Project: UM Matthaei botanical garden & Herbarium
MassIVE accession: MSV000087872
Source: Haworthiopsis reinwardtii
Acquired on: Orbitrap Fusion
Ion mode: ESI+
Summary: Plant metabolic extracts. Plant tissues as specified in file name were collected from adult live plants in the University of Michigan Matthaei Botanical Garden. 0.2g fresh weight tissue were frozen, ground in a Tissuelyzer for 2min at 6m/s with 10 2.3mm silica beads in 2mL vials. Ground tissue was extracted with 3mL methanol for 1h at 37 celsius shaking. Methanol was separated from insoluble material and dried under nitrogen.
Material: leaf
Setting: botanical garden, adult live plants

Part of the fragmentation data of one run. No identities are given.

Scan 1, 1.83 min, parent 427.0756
mz & height \\
427.076 & 180 \\
351.060 & 120 \\
321.049 & 371 \\
309.050 & 66 \\
291.038 & 213 \\
283.034 & 53 \\
279.039 & 508 \\
273.028 & 94 \\
265.023 & 123 \\
261.028 & 999 \\
243.018 & 177 \\
237.027 & 46 \\
231.020 & 57 \\
219.018 & 84 \\
201.008 & 98 \\
189.007 & 83 \\
170.997 & 112 \\
158.997 & 63 \\

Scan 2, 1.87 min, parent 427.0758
mz & height \\
427.075 & 181 \\
351.059 & 64 \\
338.397 & 98 \\
338.361 & 91 \\
321.049 & 328 \\
291.038 & 212 \\
283.987 & 54 \\
279.038 & 579 \\
273.028 & 117 \\
272.796 & 54 \\
265.023 & 103 \\
261.028 & 999 \\
243.017 & 146 \\
237.028 & 53 \\
219.018 & 127 \\
201.007 & 121 \\
189.007 & 130 \\
170.996 & 111 \\

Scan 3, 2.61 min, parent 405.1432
mz & height \\
405.142 & 999 \\
395.157 & 181 \\
377.148 & 672 \\
377.101 & 40 \\
359.138 & 59 \\
338.398 & 66 \\
338.359 & 30 \\
265.022 & 74 \\
237.028 & 98 \\
223.012 & 66 \\
219.018 & 69 \\
205.002 & 111 \\
187.170 & 28 \\
177.008 & 59 \\
162.992 & 62 \\
158.996 & 67 \\
144.980 & 34 \\

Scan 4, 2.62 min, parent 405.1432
mz & height \\
405.141 & 999 \\
395.157 & 176 \\
377.148 & 772 \\
377.101 & 52 \\
359.134 & 61 \\
338.379 & 60 \\
265.022 & 42 \\
237.028 & 90 \\
223.013 & 68 \\
219.017 & 89 \\
205.001 & 101 \\
177.006 & 87 \\
162.991 & 97 \\
158.996 & 76 \\
144.980 & 68 \\

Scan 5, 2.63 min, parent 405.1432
mz & height \\
405.142 & 999 \\
395.158 & 111 \\
377.148 & 462 \\
338.377 & 63 \\
257.187 & 29 \\
223.012 & 39 \\
219.017 & 55 \\
205.002 & 57 \\
177.006 & 27 \\
155.979 & 36 \\

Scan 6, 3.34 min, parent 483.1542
mz & height \\
483.154 & 999 \\
434.895 & 24 \\
381.120 & 81 \\
363.111 & 391 \\
345.101 & 34 \\
339.111 & 408 \\
329.977 & 21 \\
321.099 & 247 \\
303.091 & 54 \\
236.127 & 21 \\
165.822 & 23 \\

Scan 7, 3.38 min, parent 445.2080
mz & height \\
445.204 & 999 \\
338.335 & 41 \\
338.300 & 48 \\
265.142 & 146 \\
203.108 & 25 \\
127.039 & 33 \\
106.968 & 27 \\
85.029 & 29 \\

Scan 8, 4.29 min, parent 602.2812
mz & height \\
602.290 & 137 \\
528.685 & 76 \\
405.188 & 447 \\
387.180 & 212 \\
355.154 & 323 \\
206.045 & 134 \\
193.085 & 396 \\
189.092 & 67 \\
181.087 & 71 \\
167.070 & 999 \\
163.075 & 266 \\
123.080 & 80 \\
105.094 & 65 \\
78.948 & 63 \\
53.975 & 52 \\

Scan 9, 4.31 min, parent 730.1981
mz & height \\
610.155 & 84 \\
463.123 & 61 \\
445.114 & 259 \\
427.103 & 641 \\
409.091 & 999 \\
397.092 & 274 \\
391.078 & 200 \\
381.096 & 56 \\
379.081 & 137 \\
367.080 & 461 \\
343.081 & 988 \\
313.104 & 51 \\
313.070 & 910 \\
302.234 & 53 \\
301.072 & 104 \\
268.083 & 100 \\
189.127 & 54 \\
124.039 & 63 \\

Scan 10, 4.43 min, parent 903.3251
mz & height \\
903.323 & 794 \\
757.265 & 999 \\
718.241 & 43 \\
445.182 & 231 \\

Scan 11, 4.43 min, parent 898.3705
mz & height \\
405.190 & 403 \\
387.179 & 136 \\
355.153 & 208 \\
313.090 & 296 \\
295.081 & 102 \\
279.086 & 262 \\
193.085 & 180 \\
181.086 & 126 \\
177.091 & 45 \\
169.049 & 66 \\
167.070 & 546 \\
163.075 & 127 \\
151.039 & 999 \\

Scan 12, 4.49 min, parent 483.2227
mz & height \\
483.218 & 999 \\
321.143 & 349 \\
303.131 & 223 \\
285.123 & 78 \\
259.144 & 47 \\

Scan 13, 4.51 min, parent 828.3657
mz & height \\
389.157 & 310 \\
385.163 & 185 \\
371.148 & 277 \\
361.164 & 620 \\
353.137 & 110 \\
343.154 & 92 \\
339.123 & 81 \\
321.111 & 72 \\
249.112 & 704 \\
223.096 & 244 \\
205.086 & 46 \\
193.085 & 171 \\
181.085 & 176 \\
167.070 & 999 \\

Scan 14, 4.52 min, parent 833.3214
mz & height \\
833.317 & 999 \\
671.266 & 351 \\
599.287 & 43 \\
470.858 & 50 \\
444.174 & 218 \\
413.811 & 44 \\
351.325 & 43 \\
338.271 & 50 \\
275.318 & 42 \\
189.052 & 152 \\
114.068 & 42 \\
84.045 & 38 \\

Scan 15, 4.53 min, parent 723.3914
mz & height \\
540.480 & 57 \\
427.318 & 51 \\
378.737 & 50 \\
338.299 & 88 \\
338.266 & 57 \\
330.733 & 52 \\
330.118 & 183 \\
312.107 & 128 \\
282.201 & 48 \\
230.747 & 59 \\
186.076 & 210 \\
168.065 & 999 \\
127.039 & 127 \\
119.951 & 48 \\
109.029 & 64 \\
90.128 & 45 \\
66.072 & 46 \\

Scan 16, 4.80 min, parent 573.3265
mz & height \\
573.326 & 999 \\
451.300 & 16 \\
393.260 & 25 \\
331.154 & 123 \\
313.142 & 70 \\
287.127 & 139 \\
285.113 & 46 \\
281.117 & 15 \\
255.102 & 36 \\
249.092 & 19 \\
227.107 & 24 \\
222.962 & 17 \\
207.102 & 21 \\
189.091 & 47 \\
163.076 & 18 \\
151.075 & 152 \\
137.060 & 27 \\
127.038 & 20 \\

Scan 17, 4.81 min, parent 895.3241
mz & height \\
476.104 & 73 \\
463.124 & 107 \\
445.111 & 483 \\
427.101 & 495 \\
409.091 & 542 \\
397.093 & 464 \\
391.080 & 83 \\
379.081 & 70 \\
367.081 & 688 \\
343.081 & 999 \\
313.071 & 458 \\
166.948 & 61 \\
139.875 & 66 \\

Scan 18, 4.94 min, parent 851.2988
mz & height \\
463.121 & 99 \\
445.113 & 467 \\
427.102 & 573 \\
409.090 & 456 \\
397.091 & 374 \\
391.082 & 62 \\
381.098 & 52 \\
379.082 & 95 \\
367.080 & 621 \\
353.102 & 47 \\
343.081 & 999 \\
325.071 & 53 \\
313.104 & 54 \\
313.070 & 683 \\
301.071 & 49 \\
300.358 & 49 \\
191.107 & 55 \\
167.070 & 55 \\

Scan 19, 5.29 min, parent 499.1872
mz & height \\
481.202 & 41 \\
455.193 & 291 \\
431.195 & 296 \\
413.184 & 999 \\

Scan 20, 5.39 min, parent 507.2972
mz & height \\
507.294 & 999 \\
489.283 & 946 \\
471.275 & 365 \\
453.261 & 90 \\
338.308 & 99 \\
338.274 & 89 \\
335.256 & 83 \\
305.175 & 297 \\
303.160 & 66 \\
289.146 & 78 \\
249.111 & 146 \\
223.096 & 106 \\
195.065 & 60 \\
167.070 & 97 \\
161.131 & 82 \\
108.866 & 59 \\

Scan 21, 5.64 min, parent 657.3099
mz & height \\
657.308 & 999 \\
613.316 & 569 \\
571.308 & 94 \\
499.096 & 74 \\
459.182 & 140 \\
444.716 & 89 \\
415.195 & 211 \\
338.376 & 113 \\
338.340 & 162 \\
221.114 & 115 \\
180.040 & 64 \\
65.036 & 60 \\
61.038 & 61 \\

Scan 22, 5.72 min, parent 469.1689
mz & height \\
469.167 & 999 \\
425.178 & 513 \\
407.833 & 26 \\
405.855 & 26 \\
383.166 & 139 \\
338.394 & 34 \\
338.359 & 45 \\
289.053 & 38 \\
271.042 & 87 \\
248.825 & 27 \\
236.260 & 25 \\
227.052 & 47 \\
221.114 & 292 \\
210.034 & 23 \\
199.153 & 25 \\
124.107 & 23 \\
105.110 & 23 \\

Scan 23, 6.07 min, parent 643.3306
mz & height \\
643.329 & 999 \\
599.338 & 623 \\
557.331 & 123 \\
402.286 & 56 \\
395.277 & 60 \\
338.384 & 119 \\
229.756 & 58 \\
169.988 & 49 \\
156.078 & 62 \\
134.082 & 52 \\
80.055 & 50 \\
59.935 & 42 \\

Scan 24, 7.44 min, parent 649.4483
mz & height \\
299.183 & 68 \\
269.172 & 86 \\
253.140 & 586 \\
223.130 & 877 \\
207.099 & 502 \\
193.120 & 368 \\
177.088 & 999 \\
131.107 & 75 \\
59.050 & 40 \\

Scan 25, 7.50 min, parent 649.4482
mz & height \\
369.224 & 53 \\
299.182 & 68 \\
283.151 & 42 \\
269.171 & 54 \\
253.140 & 548 \\
223.130 & 931 \\
207.099 & 511 \\
193.120 & 361 \\
177.088 & 999 \\
131.106 & 62 \\
59.050 & 42 \\

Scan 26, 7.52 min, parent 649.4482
mz & height \\
369.224 & 67 \\
299.182 & 64 \\
269.172 & 90 \\
253.140 & 519 \\
223.152 & 42 \\
223.130 & 852 \\
207.099 & 507 \\
193.119 & 350 \\
177.088 & 999 \\

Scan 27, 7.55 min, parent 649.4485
mz & height \\
315.936 & 70 \\
253.140 & 408 \\
223.130 & 684 \\
207.099 & 464 \\
193.120 & 292 \\
177.088 & 999 \\
162.916 & 56 \\
118.087 & 55 \\
59.050 & 43 \\

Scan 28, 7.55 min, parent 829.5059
mz & height \\
829.506 & 999 \\
791.569 & 34 \\
614.766 & 35 \\
551.281 & 119 \\
519.292 & 263 \\
497.490 & 33 \\
493.329 & 33 \\
489.142 & 38 \\
480.322 & 37 \\
343.908 & 31 \\
333.204 & 88 \\
255.807 & 30 \\
225.795 & 37 \\
201.846 & 26 \\
184.073 & 51 \\
94.888 & 30 \\
94.077 & 24 \\
82.924 & 32 \\

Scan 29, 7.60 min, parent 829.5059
mz & height \\
829.505 & 999 \\
745.812 & 48 \\
551.283 & 161 \\
519.293 & 264 \\
338.286 & 40 \\
333.202 & 40 \\
184.073 & 43 \\
106.037 & 28 \\
82.868 & 35 \\

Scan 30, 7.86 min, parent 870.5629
mz & height \\
870.561 & 999 \\
838.536 & 29 \\
594.279 & 39 \\
593.277 & 99 \\
592.268 & 299 \\
591.261 & 112 \\
575.503 & 27 \\
573.488 & 23 \\
548.277 & 66 \\
534.258 & 17 \\
533.252 & 107 \\
531.238 & 123 \\
520.244 & 83 \\
519.239 & 127 \\
492.251 & 34 \\
460.223 & 25 \\
459.214 & 17 \\
184.073 & 54 \\

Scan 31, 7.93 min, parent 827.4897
mz & height \\
827.489 & 999 \\
800.812 & 54 \\
549.262 & 126 \\
519.294 & 277 \\
517.624 & 67 \\
410.382 & 57 \\
395.322 & 54 \\
184.072 & 63 \\
94.914 & 57 \\

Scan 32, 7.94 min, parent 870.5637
mz & height \\
870.562 & 999 \\
838.536 & 32 \\
597.484 & 19 \\
594.276 & 29 \\
593.276 & 66 \\
592.268 & 258 \\
591.259 & 104 \\
575.500 & 23 \\
548.280 & 56 \\
533.256 & 70 \\
531.238 & 137 \\
520.246 & 72 \\
519.307 & 18 \\
519.238 & 122 \\
492.251 & 30 \\
460.224 & 22 \\
459.218 & 40 \\
184.073 & 33 \\

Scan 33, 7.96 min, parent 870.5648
mz & height \\
870.562 & 999 \\
838.536 & 19 \\
597.491 & 29 \\
594.279 & 23 \\
593.275 & 75 \\
592.267 & 256 \\
591.260 & 112 \\
575.498 & 26 \\
573.482 & 30 \\
560.243 & 21 \\
548.275 & 45 \\
533.254 & 64 \\
531.238 & 114 \\
520.245 & 63 \\
519.238 & 88 \\
460.225 & 21 \\
459.216 & 30 \\
184.072 & 38 \\

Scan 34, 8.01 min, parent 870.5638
mz & height \\
870.562 & 999 \\
838.523 & 16 \\
685.606 & 25 \\
594.279 & 34 \\
593.273 & 63 \\
592.266 & 269 \\
591.260 & 118 \\
575.506 & 17 \\
560.245 & 17 \\
548.278 & 66 \\
533.248 & 65 \\
531.239 & 117 \\
520.245 & 81 \\
519.241 & 105 \\
492.254 & 16 \\
460.224 & 19 \\
459.216 & 30 \\
184.073 & 36 \\

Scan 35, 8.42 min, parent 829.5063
mz & height \\
829.498 & 273 \\
811.496 & 123 \\
783.478 & 57 \\
746.971 & 60 \\
743.432 & 999 \\
702.433 & 77 \\
701.429 & 81 \\
647.376 & 82 \\
633.356 & 55 \\
591.318 & 70 \\
551.279 & 44 \\
547.004 & 41 \\
519.292 & 403 \\
425.219 & 41 \\
335.258 & 58 \\
324.348 & 64 \\
184.074 & 41 \\

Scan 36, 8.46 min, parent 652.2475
mz & height \\
611.217 & 588 \\
593.203 & 101 \\
471.236 & 64 \\
385.998 & 116 \\
385.202 & 219 \\
372.987 & 999 \\
354.977 & 157 \\
347.190 & 65 \\
336.967 & 197 \\
329.177 & 122 \\
313.273 & 969 \\
312.966 & 77 \\
298.950 & 229 \\
280.942 & 128 \\
270.955 & 68 \\
262.930 & 80 \\
230.995 & 70 \\
198.969 & 156 \\

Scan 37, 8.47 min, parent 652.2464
mz & height \\
652.245 & 60 \\
611.217 & 490 \\
414.012 & 71 \\
385.203 & 230 \\
372.988 & 784 \\
354.977 & 198 \\
336.967 & 226 \\
329.177 & 68 \\
313.273 & 999 \\
312.968 & 154 \\
298.953 & 248 \\
280.940 & 83 \\
273.006 & 44 \\
270.958 & 60 \\
262.930 & 134 \\
233.008 & 60 \\
230.995 & 97 \\
198.969 & 81 \\

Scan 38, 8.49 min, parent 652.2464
mz & height \\
611.216 & 493 \\
593.208 & 75 \\
551.190 & 78 \\
471.240 & 49 \\
414.014 & 51 \\
385.204 & 236 \\
372.988 & 916 \\
354.977 & 172 \\
347.188 & 55 \\
336.966 & 217 \\
329.176 & 60 \\
313.273 & 999 \\
312.967 & 90 \\
298.952 & 276 \\
280.941 & 84 \\
262.930 & 119 \\
230.995 & 83 \\
198.968 & 118 \\

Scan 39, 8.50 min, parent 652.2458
mz & height \\
611.218 & 511 \\
551.200 & 73 \\
414.017 & 67 \\
385.204 & 240 \\
372.988 & 999 \\
354.978 & 176 \\
338.261 & 88 \\
338.222 & 63 \\
336.967 & 178 \\
329.178 & 73 \\
313.273 & 895 \\
312.968 & 105 \\
298.951 & 337 \\
273.005 & 62 \\
270.958 & 78 \\
262.930 & 88 \\
230.994 & 69 \\
198.968 & 106 \\

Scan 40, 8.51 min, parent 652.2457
mz & height \\
611.219 & 457 \\
593.206 & 65 \\
551.197 & 77 \\
414.015 & 65 \\
385.202 & 202 \\
373.032 & 64 \\
372.988 & 978 \\
354.976 & 91 \\
347.188 & 56 \\
338.314 & 105 \\
338.274 & 67 \\
336.968 & 146 \\
329.178 & 102 \\
313.273 & 999 \\
298.952 & 201 \\
280.942 & 57 \\
270.957 & 68 \\
198.969 & 128 \\

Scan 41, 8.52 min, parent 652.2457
mz & height \\
611.216 & 534 \\
593.210 & 59 \\
414.015 & 66 \\
385.201 & 284 \\
372.988 & 999 \\
354.977 & 169 \\
347.184 & 80 \\
338.327 & 85 \\
338.289 & 105 \\
336.967 & 190 \\
329.178 & 58 \\
313.273 & 962 \\
312.966 & 131 \\
298.951 & 279 \\
262.932 & 123 \\
230.996 & 74 \\
206.994 & 61 \\
198.968 & 140 \\

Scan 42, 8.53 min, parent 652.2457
mz & height \\
611.217 & 552 \\
471.244 & 75 \\
414.014 & 62 \\
385.203 & 319 \\
372.988 & 999 \\
354.977 & 95 \\
338.330 & 75 \\
338.293 & 97 \\
336.967 & 230 \\
329.178 & 70 \\
313.273 & 891 \\
312.967 & 142 \\
298.951 & 275 \\
280.940 & 85 \\
262.930 & 124 \\
230.996 & 76 \\
198.968 & 64 \\
94.918 & 61 \\

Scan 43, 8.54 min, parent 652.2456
mz & height \\
611.218 & 520 \\
593.208 & 74 \\
385.204 & 220 \\
372.988 & 907 \\
369.409 & 80 \\
354.978 & 141 \\
347.189 & 150 \\
338.287 & 104 \\
336.968 & 212 \\
313.273 & 999 \\
312.969 & 98 \\
298.952 & 298 \\
280.941 & 95 \\
273.009 & 75 \\
270.958 & 78 \\
262.931 & 141 \\
230.996 & 87 \\
198.970 & 97 \\
